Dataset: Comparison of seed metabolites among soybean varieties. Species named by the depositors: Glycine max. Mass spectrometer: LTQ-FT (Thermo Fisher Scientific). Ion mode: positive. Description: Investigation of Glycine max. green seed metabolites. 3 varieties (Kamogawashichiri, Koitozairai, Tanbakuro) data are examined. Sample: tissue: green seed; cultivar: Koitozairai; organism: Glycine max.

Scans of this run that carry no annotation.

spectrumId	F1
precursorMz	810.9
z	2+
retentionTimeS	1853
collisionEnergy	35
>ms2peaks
pic 666.1 / 202
pic 667.2 / 46
pic 680.1 / 564
pic 681.1 / 175
pic 722.6 / 167
pic 736.7 / 1000
pic 737.6 / 217
pic 787.9 / 102
pic 788.6 / 113
pic 793.2 / 87
pic 994.5 / 48
pic 1065.6 / 82
pic 1066.5 / 41
pic 1164.6 / 191
pic 1165.6 / 125
pic 1166.6 / 47
pic 1221.6 / 82
pic 1222.6 / 51
$$$$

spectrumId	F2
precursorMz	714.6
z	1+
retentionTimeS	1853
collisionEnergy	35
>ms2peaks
pic 534.4 / 130
pic 573.5 / 107
pic 574.6 / 44
pic 696.4 / 1000
$$$$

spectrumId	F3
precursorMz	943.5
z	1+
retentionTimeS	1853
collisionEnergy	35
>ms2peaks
pic 382.4 / 89
pic 405.5 / 155
pic 423.3 / 397
pic 441.3 / 646
pic 581.3 / 101
pic 599.3 / 797
pic 600.4 / 44
pic 605.0 / 128
pic 617.0 / 504
pic 635.0 / 87
pic 727.0 / 52
pic 743.3 / 40
pic 761.3 / 45
pic 779.2 / 52
pic 780.8 / 58
pic 796.6 / 71
pic 797.2 / 1000
pic 825.5 / 45
$$$$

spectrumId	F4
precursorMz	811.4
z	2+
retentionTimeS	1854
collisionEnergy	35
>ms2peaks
pic 666.1 / 281
pic 667.1 / 78
pic 680.1 / 1000
pic 681.0 / 192
pic 722.7 / 237
pic 723.4 / 71
pic 727.6 / 59
pic 728.3 / 55
pic 736.4 / 876
pic 737.1 / 940
pic 738.0 / 140
pic 788.1 / 295
pic 788.9 / 70
pic 793.2 / 135
pic 994.4 / 91
pic 1065.6 / 151
pic 1066.7 / 62
pic 1164.6 / 299
pic 1165.6 / 198
pic 1166.6 / 60
pic 1221.7 / 143
pic 1222.7 / 86
$$$$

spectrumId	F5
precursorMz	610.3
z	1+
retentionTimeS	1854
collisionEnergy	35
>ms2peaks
pic 195.2 / 171
pic 236.2 / 80
pic 365.3 / 136
pic 368.3 / 101
pic 397.2 / 1000
pic 398.2 / 218
pic 436.2 / 110
pic 448.2 / 902
pic 449.2 / 201
pic 450.3 / 43
pic 577.4 / 208
pic 578.5 / 91
$$$$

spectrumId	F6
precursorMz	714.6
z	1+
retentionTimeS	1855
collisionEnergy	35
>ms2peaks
pic 534.4 / 196
pic 573.5 / 108
pic 696.4 / 1000
$$$$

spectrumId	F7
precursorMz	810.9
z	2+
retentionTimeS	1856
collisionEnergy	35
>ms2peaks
pic 308.3 / 53
pic 666.2 / 316
pic 671.2 / 50
pic 680.1 / 816
pic 681.1 / 148
pic 722.7 / 256
pic 723.6 / 69
pic 727.9 / 109
pic 736.5 / 1000
pic 737.2 / 817
pic 788.1 / 255
pic 789.0 / 105
pic 792.9 / 78
pic 793.7 / 87
pic 994.5 / 79
pic 995.5 / 48
pic 1065.6 / 135
pic 1066.6 / 70
pic 1164.6 / 258
pic 1165.6 / 185
pic 1221.6 / 159
pic 1222.7 / 73
$$$$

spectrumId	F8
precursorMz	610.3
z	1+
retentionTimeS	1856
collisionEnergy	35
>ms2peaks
pic 195.1 / 171
pic 236.1 / 80
pic 365.3 / 116
pic 366.2 / 57
pic 368.3 / 125
pic 369.3 / 41
pic 395.3 / 51
pic 396.7 / 114
pic 397.3 / 948
pic 398.3 / 283
pic 399.3 / 46
pic 436.2 / 138
pic 448.3 / 1000
pic 449.2 / 254
pic 450.2 / 60
pic 577.3 / 226
pic 578.4 / 81
$$$$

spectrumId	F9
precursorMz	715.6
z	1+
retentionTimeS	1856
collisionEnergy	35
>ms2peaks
pic 534.5 / 132
pic 535.5 / 57
pic 552.1 / 49
pic 573.5 / 120
pic 574.5 / 48
pic 575.6 / 77
pic 696.4 / 1000
pic 697.4 / 357
$$$$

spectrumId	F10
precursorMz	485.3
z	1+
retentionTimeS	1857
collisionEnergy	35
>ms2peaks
pic 313.3 / 266
pic 449.4 / 956
pic 466.5 / 209
pic 467.1 / 1000
$$$$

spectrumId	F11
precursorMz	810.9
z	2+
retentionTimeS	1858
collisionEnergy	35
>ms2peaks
pic 665.8 / 113
pic 666.5 / 85
pic 679.8 / 310
pic 680.5 / 263
pic 681.2 / 111
pic 722.7 / 154
pic 723.5 / 60
pic 727.8 / 61
pic 736.6 / 1000
pic 737.5 / 110
pic 738.1 / 60
pic 788.2 / 178
pic 793.2 / 76
pic 994.5 / 61
pic 1065.6 / 79
pic 1066.6 / 54
pic 1164.5 / 178
pic 1165.5 / 102
pic 1221.5 / 91
pic 1222.6 / 76
$$$$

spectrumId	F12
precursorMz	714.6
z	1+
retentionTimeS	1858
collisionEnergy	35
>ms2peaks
pic 534.4 / 158
pic 573.5 / 94
pic 696.4 / 1000
pic 697.3 / 43
$$$$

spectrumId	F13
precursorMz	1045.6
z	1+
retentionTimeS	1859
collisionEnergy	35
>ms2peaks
pic 365.4 / 75
pic 405.5 / 244
pic 407.3 / 52
pic 421.3 / 42
pic 423.4 / 867
pic 441.3 / 51
pic 511.4 / 181
pic 581.4 / 719
pic 599.3 / 262
pic 669.3 / 184
pic 686.7 / 42
pic 718.8 / 135
pic 736.8 / 51
pic 763.1 / 53
pic 779.1 / 43
pic 899.1 / 1000
$$$$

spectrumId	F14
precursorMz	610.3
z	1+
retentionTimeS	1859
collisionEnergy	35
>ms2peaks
pic 195.2 / 179
pic 236.2 / 81
pic 336.1 / 46
pic 365.2 / 154
pic 368.3 / 132
pic 397.2 / 971
pic 398.4 / 222
pic 436.2 / 136
pic 448.3 / 1000
pic 449.3 / 242
pic 577.3 / 273
pic 578.3 / 82
$$$$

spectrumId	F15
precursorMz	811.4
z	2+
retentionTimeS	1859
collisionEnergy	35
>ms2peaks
pic 666.1 / 162
pic 680.1 / 570
pic 681.1 / 113
pic 722.6 / 160
pic 736.7 / 1000
pic 737.6 / 224
pic 788.2 / 187
pic 789.1 / 43
pic 793.3 / 74
pic 794.2 / 48
pic 994.5 / 45
pic 1065.5 / 90
pic 1066.6 / 44
pic 1164.5 / 185
pic 1165.6 / 108
pic 1166.7 / 46
pic 1221.6 / 95
pic 1222.7 / 66
$$$$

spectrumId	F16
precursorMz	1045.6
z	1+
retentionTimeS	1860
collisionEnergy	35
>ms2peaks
pic 365.4 / 41
pic 405.3 / 242
pic 423.3 / 994
pic 441.3 / 97
pic 511.2 / 108
pic 581.3 / 1000
pic 587.3 / 50
pic 598.4 / 46
pic 599.2 / 295
pic 669.3 / 85
pic 718.5 / 149
pic 719.2 / 86
pic 899.1 / 646
$$$$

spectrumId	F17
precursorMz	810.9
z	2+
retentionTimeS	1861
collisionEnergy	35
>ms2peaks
pic 666.1 / 171
pic 680.1 / 682
pic 681.0 / 124
pic 722.6 / 171
pic 723.6 / 41
pic 727.8 / 50
pic 736.7 / 1000
pic 737.6 / 181
pic 788.1 / 160
pic 789.1 / 46
pic 793.2 / 84
pic 994.5 / 50
pic 1065.5 / 74
pic 1066.6 / 60
pic 1164.6 / 225
pic 1165.6 / 136
pic 1166.7 / 40
pic 1221.5 / 92
pic 1222.5 / 55
$$$$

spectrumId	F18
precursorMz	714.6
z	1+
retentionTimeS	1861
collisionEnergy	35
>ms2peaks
pic 534.5 / 169
pic 573.5 / 98
pic 696.4 / 1000
$$$$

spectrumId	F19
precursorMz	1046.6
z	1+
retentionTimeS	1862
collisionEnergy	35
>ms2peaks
pic 365.4 / 45
pic 405.4 / 173
pic 406.5 / 51
pic 423.4 / 824
pic 424.4 / 209
pic 441.4 / 59
pic 511.2 / 222
pic 581.4 / 941
pic 582.4 / 256
pic 587.1 / 49
pic 598.9 / 61
pic 599.6 / 241
pic 617.1 / 81
pic 669.4 / 158
pic 718.8 / 159
pic 736.6 / 57
pic 763.3 / 50
pic 899.1 / 1000
pic 900.2 / 262
$$$$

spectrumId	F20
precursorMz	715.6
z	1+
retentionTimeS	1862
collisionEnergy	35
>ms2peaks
pic 534.4 / 162
pic 535.4 / 58
pic 552.1 / 50
pic 573.4 / 114
pic 574.5 / 43
pic 575.5 / 66
pic 696.4 / 1000
pic 697.4 / 395
$$$$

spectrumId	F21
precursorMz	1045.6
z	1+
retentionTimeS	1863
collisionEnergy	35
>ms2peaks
pic 365.4 / 46
pic 405.4 / 161
pic 422.7 / 62
pic 423.4 / 1000
pic 441.2 / 108
pic 511.1 / 93
pic 581.3 / 981
pic 587.2 / 62
pic 599.2 / 320
pic 617.1 / 44
pic 669.2 / 134
pic 706.7 / 48
pic 718.8 / 208
pic 727.5 / 48
pic 736.8 / 62
pic 898.5 / 68
pic 899.2 / 603
pic 911.2 / 43
$$$$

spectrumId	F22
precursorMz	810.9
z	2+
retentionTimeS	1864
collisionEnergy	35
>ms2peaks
pic 665.9 / 187
pic 666.6 / 157
pic 680.1 / 1000
pic 681.1 / 133
pic 722.5 / 103
pic 723.3 / 118
pic 727.7 / 86
pic 736.4 / 947
pic 737.1 / 885
pic 788.1 / 269
pic 793.1 / 105
pic 794.1 / 52
pic 994.4 / 80
pic 995.4 / 43
pic 1065.5 / 129
pic 1066.7 / 65
pic 1164.6 / 328
pic 1165.6 / 178
pic 1166.7 / 55
pic 1221.7 / 140
pic 1222.7 / 83
pic 1223.6 / 45
$$$$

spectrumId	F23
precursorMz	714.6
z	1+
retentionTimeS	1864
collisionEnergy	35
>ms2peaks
pic 534.4 / 164
pic 573.4 / 103
pic 696.4 / 1000
$$$$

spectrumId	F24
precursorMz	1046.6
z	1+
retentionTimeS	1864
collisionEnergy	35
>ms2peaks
pic 405.3 / 160
pic 423.3 / 759
pic 424.4 / 188
pic 441.3 / 65
pic 459.2 / 42
pic 511.4 / 132
pic 581.3 / 1000
pic 582.4 / 208
pic 599.2 / 320
pic 617.5 / 56
pic 669.2 / 100
pic 670.2 / 72
pic 718.5 / 84
pic 719.3 / 61
pic 762.9 / 62
pic 779.0 / 82
pic 882.8 / 53
pic 899.2 / 754
pic 900.2 / 272
$$$$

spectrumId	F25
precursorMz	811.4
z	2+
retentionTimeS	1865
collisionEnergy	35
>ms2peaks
pic 665.9 / 100
pic 666.5 / 106
pic 679.9 / 390
pic 680.6 / 316
pic 722.6 / 165
pic 723.6 / 47
pic 727.8 / 44
pic 736.7 / 1000
pic 737.6 / 184
pic 788.1 / 174
pic 793.6 / 70
pic 1065.5 / 76
pic 1066.5 / 51
pic 1164.6 / 167
pic 1165.6 / 82
pic 1166.6 / 47
pic 1221.7 / 74
pic 1222.7 / 52
$$$$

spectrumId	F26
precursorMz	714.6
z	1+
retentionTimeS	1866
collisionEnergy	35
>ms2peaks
pic 534.4 / 164
pic 573.5 / 88
pic 574.5 / 41
pic 696.4 / 1000
$$$$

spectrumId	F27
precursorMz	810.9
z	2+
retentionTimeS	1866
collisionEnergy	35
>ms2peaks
pic 666.1 / 228
pic 666.9 / 55
pic 679.9 / 441
pic 680.6 / 520
pic 722.7 / 254
pic 723.7 / 76
pic 728.1 / 71
pic 736.4 / 883
pic 737.1 / 1000
pic 738.1 / 84
pic 788.1 / 320
pic 789.0 / 70
pic 792.8 / 84
pic 793.7 / 138
pic 994.5 / 73
pic 1065.5 / 141
pic 1066.5 / 77
pic 1164.6 / 274
pic 1165.6 / 146
pic 1166.7 / 75
pic 1221.6 / 137
pic 1222.7 / 78
$$$$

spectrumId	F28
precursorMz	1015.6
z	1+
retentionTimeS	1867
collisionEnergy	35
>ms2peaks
pic 361.4 / 49
pic 365.4 / 52
pic 405.4 / 259
pic 423.4 / 1000
pic 437.3 / 57
pic 511.4 / 287
pic 560.7 / 52
pic 581.4 / 922
pic 599.2 / 127
pic 669.3 / 301
pic 706.9 / 83
pic 718.6 / 392
pic 719.6 / 81
pic 736.8 / 49
pic 812.2 / 58
pic 827.7 / 46
pic 839.0 / 56
pic 864.7 / 53
pic 868.8 / 105
pic 920.9 / 53
pic 964.6 / 120
pic 982.8 / 69
$$$$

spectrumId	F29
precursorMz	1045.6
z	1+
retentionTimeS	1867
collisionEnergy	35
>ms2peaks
pic 405.5 / 219
pic 423.4 / 1000
pic 424.3 / 222
pic 441.5 / 240
pic 494.4 / 116
pic 511.1 / 90
pic 512.1 / 150
pic 581.3 / 882
pic 582.4 / 383
pic 599.2 / 173
pic 600.0 / 130
pic 669.4 / 156
pic 670.3 / 95
pic 676.1 / 63
pic 706.2 / 81
pic 719.1 / 196
pic 748.1 / 173
pic 749.1 / 245
pic 750.1 / 68
pic 762.9 / 64
pic 899.0 / 522
pic 911.3 / 91
$$$$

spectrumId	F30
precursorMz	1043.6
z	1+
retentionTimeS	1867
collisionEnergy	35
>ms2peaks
pic 365.5 / 237
pic 405.5 / 89
pic 423.4 / 1000
pic 551.3 / 216
pic 581.5 / 706
pic 586.7 / 106
pic 599.0 / 75
pic 676.8 / 73
pic 717.3 / 86
pic 745.2 / 260
pic 746.7 / 233
pic 797.5 / 107
pic 810.1 / 128
pic 815.0 / 80
pic 849.2 / 74
pic 878.9 / 88
pic 888.5 / 116
pic 894.5 / 73
pic 965.3 / 85
pic 1006.7 / 76
pic 1015.3 / 191
pic 1024.2 / 88
$$$$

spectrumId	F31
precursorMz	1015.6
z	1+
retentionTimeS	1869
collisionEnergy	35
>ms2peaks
pic 365.3 / 88
pic 405.4 / 189
pic 421.6 / 76
pic 423.4 / 773
pic 440.9 / 41
pic 493.3 / 93
pic 511.3 / 259
pic 581.4 / 1000
pic 586.8 / 50
pic 599.1 / 271
pic 669.2 / 186
pic 687.3 / 60
pic 701.4 / 46
pic 706.5 / 54
pic 707.3 / 51
pic 718.7 / 215
pic 719.3 / 56
pic 882.9 / 42
pic 895.0 / 75
pic 983.2 / 45
$$$$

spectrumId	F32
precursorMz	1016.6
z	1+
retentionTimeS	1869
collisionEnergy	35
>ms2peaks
pic 405.6 / 277
pic 423.3 / 1000
pic 440.8 / 48
pic 511.4 / 309
pic 581.4 / 999
pic 582.4 / 139
pic 587.1 / 77
pic 599.0 / 260
pic 651.0 / 48
pic 669.3 / 331
pic 670.3 / 52
pic 687.0 / 56
pic 706.9 / 106
pic 718.5 / 241
pic 719.2 / 270
pic 736.8 / 73
pic 763.1 / 53
pic 839.1 / 48
pic 851.0 / 74
pic 868.9 / 111
pic 882.8 / 118
pic 983.1 / 52
$$$$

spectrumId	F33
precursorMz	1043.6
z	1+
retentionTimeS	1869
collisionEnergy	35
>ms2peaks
pic 395.4 / 62
pic 405.3 / 301
pic 423.3 / 261
pic 485.5 / 60
pic 489.7 / 100
pic 493.3 / 156
pic 510.9 / 137
pic 581.3 / 1000
pic 676.4 / 78
pic 687.1 / 125
pic 735.2 / 66
pic 745.0 / 99
pic 793.1 / 72
pic 811.4 / 111
pic 833.3 / 102
pic 854.5 / 96
pic 867.0 / 92
pic 911.0 / 119
pic 964.3 / 72
pic 981.3 / 127
pic 983.0 / 107
pic 1012.7 / 193
$$$$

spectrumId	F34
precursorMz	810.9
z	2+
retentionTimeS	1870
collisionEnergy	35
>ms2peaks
pic 666.1 / 177
pic 667.0 / 58
pic 680.1 / 566
pic 681.1 / 146
pic 722.4 / 112
pic 723.1 / 87
pic 727.6 / 49
pic 736.6 / 1000
pic 737.6 / 182
pic 788.2 / 147
pic 789.2 / 49
pic 793.3 / 76
pic 794.2 / 42
pic 1065.6 / 82
pic 1066.6 / 58
pic 1164.6 / 170
pic 1165.6 / 115
pic 1166.7 / 47
pic 1221.6 / 102
pic 1222.7 / 63
$$$$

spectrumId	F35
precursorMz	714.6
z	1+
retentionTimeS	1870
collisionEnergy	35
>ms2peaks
pic 534.4 / 162
pic 573.4 / 104
pic 696.4 / 1000
$$$$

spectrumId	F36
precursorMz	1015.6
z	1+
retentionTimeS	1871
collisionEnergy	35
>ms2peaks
pic 322.8 / 40
pic 365.5 / 44
pic 405.5 / 157
pic 423.4 / 809
pic 441.1 / 68
pic 511.3 / 342
pic 581.4 / 1000
pic 599.3 / 247
pic 668.8 / 47
pic 669.5 / 108
pic 707.1 / 130
pic 718.5 / 116
pic 719.2 / 261
pic 737.0 / 47
pic 763.0 / 48
pic 851.0 / 49
pic 868.8 / 98
pic 882.9 / 51
pic 983.0 / 103
$$$$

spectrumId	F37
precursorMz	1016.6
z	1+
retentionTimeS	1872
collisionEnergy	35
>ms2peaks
pic 405.4 / 261
pic 421.5 / 69
pic 423.4 / 1000
pic 424.4 / 66
pic 441.3 / 60
pic 493.5 / 58
pic 511.3 / 452
pic 581.4 / 999
pic 582.4 / 108
pic 587.2 / 87
pic 599.2 / 269
pic 617.3 / 53
pic 669.3 / 258
pic 707.1 / 174
pic 718.3 / 72
pic 719.1 / 362
pic 736.7 / 65
pic 763.1 / 110
pic 865.1 / 62
pic 868.9 / 156
pic 883.3 / 47
pic 894.8 / 52
$$$$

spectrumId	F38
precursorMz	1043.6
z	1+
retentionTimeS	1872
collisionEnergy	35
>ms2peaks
pic 357.0 / 112
pic 364.9 / 240
pic 405.4 / 104
pic 423.4 / 879
pic 441.5 / 91
pic 443.5 / 197
pic 475.2 / 160
pic 493.7 / 130
pic 511.7 / 284
pic 581.6 / 1000
pic 631.3 / 115
pic 669.5 / 120
pic 674.8 / 162
pic 735.5 / 109
pic 747.2 / 121
pic 749.1 / 120
pic 809.6 / 111
pic 952.1 / 122
pic 979.3 / 207
pic 988.6 / 212
pic 1006.1 / 92
pic 1026.8 / 104
$$$$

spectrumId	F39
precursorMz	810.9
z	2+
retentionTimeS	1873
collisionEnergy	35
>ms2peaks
pic 666.1 / 170
pic 679.8 / 355
pic 680.6 / 354
pic 722.6 / 180
pic 727.9 / 50
pic 736.6 / 1000
pic 737.6 / 179
pic 788.2 / 175
pic 793.8 / 53
pic 994.5 / 47
pic 1065.5 / 62
pic 1164.6 / 205
pic 1165.5 / 96
pic 1166.5 / 55
pic 1221.6 / 80
pic 1222.7 / 59
$$$$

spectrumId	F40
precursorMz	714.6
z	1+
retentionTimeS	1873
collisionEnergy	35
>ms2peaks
pic 534.4 / 149
pic 573.5 / 89
pic 696.4 / 1000
$$$$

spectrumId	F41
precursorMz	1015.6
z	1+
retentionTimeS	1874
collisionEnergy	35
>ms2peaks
pic 365.5 / 62
pic 405.5 / 144
pic 421.5 / 50
pic 423.4 / 893
pic 441.6 / 51
pic 493.6 / 60
pic 510.9 / 107
pic 511.5 / 231
pic 569.5 / 49
pic 581.4 / 1000
pic 587.1 / 70
pic 599.1 / 165
pic 669.3 / 303
pic 707.0 / 124
pic 718.9 / 213
pic 763.0 / 48
pic 864.8 / 74
pic 868.2 / 64
pic 869.1 / 50
pic 883.1 / 58
pic 895.2 / 52
pic 982.8 / 82
$$$$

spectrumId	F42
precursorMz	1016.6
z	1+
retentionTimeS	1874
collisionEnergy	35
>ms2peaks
pic 405.5 / 208
pic 423.3 / 1000
pic 424.3 / 109
pic 441.2 / 124
pic 493.2 / 70
pic 511.3 / 418
pic 581.4 / 968
pic 582.4 / 120
pic 587.1 / 90
pic 599.2 / 276
pic 669.4 / 271
pic 686.9 / 59
pic 706.9 / 138
pic 718.2 / 163
pic 719.0 / 306
pic 736.9 / 63
pic 763.2 / 71
pic 838.9 / 80
pic 851.2 / 56
pic 865.0 / 48
pic 869.0 / 132
pic 882.9 / 112
$$$$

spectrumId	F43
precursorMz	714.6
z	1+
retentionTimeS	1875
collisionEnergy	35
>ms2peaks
pic 534.4 / 170
pic 573.5 / 102
pic 696.4 / 1000
$$$$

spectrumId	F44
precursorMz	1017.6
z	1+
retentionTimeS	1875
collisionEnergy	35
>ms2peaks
pic 405.4 / 125
pic 406.5 / 155
pic 423.3 / 953
pic 424.5 / 610
pic 441.4 / 134
pic 511.3 / 756
pic 512.3 / 265
pic 581.5 / 906
pic 582.4 / 1000
pic 583.4 / 120
pic 599.3 / 168
pic 669.3 / 188
pic 670.4 / 242
pic 707.1 / 214
pic 708.3 / 200
pic 718.9 / 697
pic 720.0 / 438
pic 746.0 / 123
pic 869.0 / 215
pic 870.0 / 152
pic 883.3 / 168
pic 982.7 / 130
$$$$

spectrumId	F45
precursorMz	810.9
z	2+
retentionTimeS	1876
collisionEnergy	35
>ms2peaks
pic 665.9 / 105
pic 666.7 / 92
pic 680.1 / 633
pic 681.0 / 85
pic 722.6 / 154
pic 723.6 / 43
pic 727.6 / 46
pic 736.7 / 1000
pic 737.6 / 252
pic 788.2 / 233
pic 793.2 / 71
pic 1065.5 / 92
pic 1066.6 / 70
pic 1164.6 / 241
pic 1165.7 / 123
pic 1166.7 / 50
pic 1221.7 / 88
pic 1222.7 / 75
$$$$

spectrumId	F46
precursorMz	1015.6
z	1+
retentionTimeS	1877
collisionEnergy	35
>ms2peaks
pic 405.5 / 176
pic 421.3 / 49
pic 423.4 / 934
pic 441.5 / 97
pic 510.9 / 81
pic 511.5 / 215
pic 581.2 / 1000
pic 587.0 / 107
pic 599.1 / 151
pic 669.4 / 244
pic 687.3 / 129
pic 707.0 / 221
pic 718.9 / 369
pic 744.5 / 48
pic 762.7 / 58
pic 839.2 / 43
pic 864.9 / 54
pic 869.1 / 57
pic 876.9 / 63
pic 895.1 / 54
pic 965.1 / 70
$$$$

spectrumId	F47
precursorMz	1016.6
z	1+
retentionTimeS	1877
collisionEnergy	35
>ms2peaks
pic 405.5 / 232
pic 421.6 / 68
pic 423.3 / 974
pic 424.3 / 136
pic 441.0 / 71
pic 511.3 / 393
pic 581.4 / 1000
pic 582.5 / 118
pic 587.3 / 70
pic 599.4 / 264
pic 600.3 / 65
pic 669.3 / 302
pic 706.9 / 173
pic 718.5 / 134
pic 719.2 / 231
pic 736.9 / 126
pic 763.0 / 99
pic 850.6 / 50
pic 864.7 / 91
pic 868.7 / 127
pic 883.0 / 134
pic 982.6 / 70
$$$$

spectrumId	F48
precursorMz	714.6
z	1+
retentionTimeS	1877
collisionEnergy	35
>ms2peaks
pic 534.4 / 151
pic 573.5 / 95
pic 696.4 / 1000
$$$$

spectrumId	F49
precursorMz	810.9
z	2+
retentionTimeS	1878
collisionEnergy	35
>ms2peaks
pic 666.2 / 211
pic 679.9 / 359
pic 680.5 / 288
pic 681.5 / 69
pic 722.7 / 183
pic 736.7 / 1000
pic 737.6 / 211
pic 788.3 / 188
pic 793.2 / 56
pic 794.3 / 59
pic 994.5 / 55
pic 1065.5 / 98
pic 1066.5 / 54
pic 1164.6 / 198
pic 1165.5 / 125
pic 1166.6 / 48
pic 1221.5 / 82
pic 1222.6 / 88
$$$$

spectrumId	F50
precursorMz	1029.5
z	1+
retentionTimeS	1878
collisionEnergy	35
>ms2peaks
pic 383.4 / 124
pic 405.6 / 129
pic 407.0 / 246
pic 423.4 / 752
pic 441.5 / 995
pic 506.9 / 101
pic 516.9 / 88
pic 534.9 / 119
pic 551.4 / 121
pic 553.0 / 245
pic 571.0 / 284
pic 581.4 / 278
pic 599.1 / 1000
pic 605.1 / 560
pic 617.0 / 980
pic 634.4 / 113
pic 635.2 / 107
pic 864.5 / 184
pic 865.2 / 425
pic 882.8 / 270
pic 965.8 / 153
pic 993.1 / 68
$$$$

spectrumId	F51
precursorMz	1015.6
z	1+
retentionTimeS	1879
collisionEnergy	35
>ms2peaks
pic 293.3 / 49
pic 405.4 / 112
pic 419.2 / 61
pic 423.4 / 973
pic 437.2 / 48
pic 493.4 / 60
pic 511.4 / 544
pic 563.5 / 110
pic 569.2 / 73
pic 580.4 / 58
pic 581.4 / 1000
pic 587.4 / 52
pic 669.3 / 160
pic 675.3 / 74
pic 707.2 / 113
pic 719.1 / 346
pic 762.9 / 54
pic 849.6 / 94
pic 850.7 / 117
pic 851.5 / 58
pic 964.7 / 131
pic 996.4 / 59
$$$$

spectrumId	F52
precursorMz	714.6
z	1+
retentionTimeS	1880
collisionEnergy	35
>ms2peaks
pic 516.5 / 42
pic 534.5 / 188
pic 573.5 / 114
pic 574.5 / 45
pic 696.4 / 1000
$$$$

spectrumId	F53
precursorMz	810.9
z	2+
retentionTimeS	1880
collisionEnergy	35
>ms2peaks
pic 666.0 / 104
pic 666.8 / 86
pic 679.8 / 409
pic 680.5 / 408
pic 681.5 / 61
pic 722.6 / 150
pic 728.1 / 57
pic 736.7 / 1000
pic 737.6 / 181
pic 787.8 / 101
pic 788.6 / 148
pic 793.6 / 65
pic 994.5 / 49
pic 1065.6 / 83
pic 1066.6 / 53
pic 1164.6 / 198
pic 1165.6 / 117
pic 1166.6 / 57
pic 1221.8 / 81
pic 1222.6 / 58
$$$$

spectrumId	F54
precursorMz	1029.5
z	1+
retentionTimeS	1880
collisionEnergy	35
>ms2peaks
pic 391.3 / 136
pic 399.6 / 88
pic 405.4 / 101
pic 423.3 / 1000
pic 425.0 / 93
pic 439.5 / 86
pic 441.3 / 643
pic 459.2 / 94
pic 544.6 / 78
pic 581.7 / 454
pic 598.9 / 128
pic 599.5 / 364
pic 617.1 / 275
pic 707.2 / 85
pic 786.5 / 378
pic 828.8 / 109
pic 865.5 / 221
pic 882.5 / 491
pic 883.3 / 621
pic 938.9 / 118
pic 990.8 / 115
pic 993.5 / 170
$$$$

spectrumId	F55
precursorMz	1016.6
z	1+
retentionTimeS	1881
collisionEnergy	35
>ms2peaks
pic 405.4 / 242
pic 421.5 / 98
pic 423.5 / 1000
pic 510.9 / 120
pic 511.6 / 290
pic 581.3 / 607
pic 582.3 / 200
pic 586.9 / 81
pic 599.5 / 168
pic 669.4 / 356
pic 670.7 / 107
pic 695.2 / 70
pic 706.9 / 93
pic 718.3 / 185
pic 719.1 / 154
pic 737.2 / 327
pic 749.2 / 83
pic 811.6 / 135
pic 840.6 / 118
pic 869.2 / 196
pic 978.4 / 135
pic 996.3 / 92
$$$$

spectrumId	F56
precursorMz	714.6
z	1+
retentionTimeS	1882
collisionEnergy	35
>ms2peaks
pic 534.5 / 178
pic 573.4 / 129
pic 696.3 / 1000
$$$$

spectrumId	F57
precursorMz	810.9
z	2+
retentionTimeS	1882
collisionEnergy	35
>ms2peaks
pic 666.1 / 197
pic 680.1 / 706
pic 681.1 / 137
pic 722.4 / 98
pic 723.1 / 77
pic 728.3 / 46
pic 736.6 / 1000
pic 737.6 / 181
pic 788.2 / 179
pic 793.7 / 87
pic 994.5 / 51
pic 1065.5 / 89
pic 1066.5 / 63
pic 1164.7 / 207
pic 1165.7 / 120
pic 1166.6 / 48
pic 1221.6 / 82
pic 1222.7 / 75
$$$$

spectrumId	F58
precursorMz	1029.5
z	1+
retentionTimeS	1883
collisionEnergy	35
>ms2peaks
pic 357.3 / 129
pic 393.3 / 172
pic 423.7 / 678
pic 441.3 / 552
pic 469.4 / 241
pic 533.0 / 134
pic 570.8 / 360
pic 581.7 / 125
pic 599.2 / 525
pic 617.1 / 859
pic 634.8 / 96
pic 673.5 / 182
pic 688.3 / 126
pic 707.2 / 124
pic 780.3 / 147
pic 865.1 / 1000
pic 879.6 / 186
pic 881.4 / 335
pic 883.0 / 475
pic 974.0 / 87
pic 992.3 / 127
pic 1010.7 / 699
$$$$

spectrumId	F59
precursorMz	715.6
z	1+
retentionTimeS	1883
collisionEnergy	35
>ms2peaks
pic 534.4 / 162
pic 535.4 / 44
pic 552.1 / 49
pic 573.5 / 110
pic 574.5 / 49
pic 575.6 / 71
pic 696.5 / 1000
pic 697.4 / 382
$$$$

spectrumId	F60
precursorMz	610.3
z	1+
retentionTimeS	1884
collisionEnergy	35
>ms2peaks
pic 195.2 / 170
pic 236.1 / 75
pic 365.3 / 131
pic 366.4 / 55
pic 368.2 / 115
pic 397.3 / 1000
pic 398.3 / 271
pic 434.4 / 49
pic 436.2 / 126
pic 448.3 / 956
pic 449.3 / 219
pic 577.3 / 250
pic 578.3 / 66
$$$$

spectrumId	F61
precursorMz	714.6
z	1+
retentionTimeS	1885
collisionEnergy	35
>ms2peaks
pic 534.4 / 145
pic 573.5 / 104
pic 696.4 / 1000
$$$$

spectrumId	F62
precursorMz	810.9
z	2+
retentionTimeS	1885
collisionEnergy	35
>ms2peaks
pic 665.9 / 77
pic 666.6 / 86
pic 680.1 / 592
pic 681.1 / 78
pic 722.6 / 120
pic 727.7 / 63
pic 736.7 / 1000
pic 737.6 / 197
pic 787.8 / 86
pic 788.7 / 84
pic 793.6 / 76
pic 994.5 / 47
pic 1065.5 / 76
pic 1066.6 / 54
pic 1164.6 / 195
pic 1165.6 / 95
pic 1221.6 / 87
pic 1222.6 / 62
$$$$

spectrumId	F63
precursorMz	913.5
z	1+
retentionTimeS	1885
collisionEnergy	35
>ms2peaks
pic 365.6 / 60
pic 383.7 / 54
pic 405.5 / 81
pic 423.3 / 455
pic 424.5 / 64
pic 441.3 / 887
pic 442.6 / 49
pic 459.2 / 76
pic 551.5 / 59
pic 581.4 / 309
pic 599.3 / 1000
pic 605.2 / 266
pic 617.1 / 725
pic 634.9 / 126
pic 695.4 / 56
pic 737.0 / 47
pic 749.0 / 65
pic 762.8 / 115
pic 763.4 / 47
pic 767.0 / 307
pic 781.1 / 247
pic 837.6 / 52
$$$$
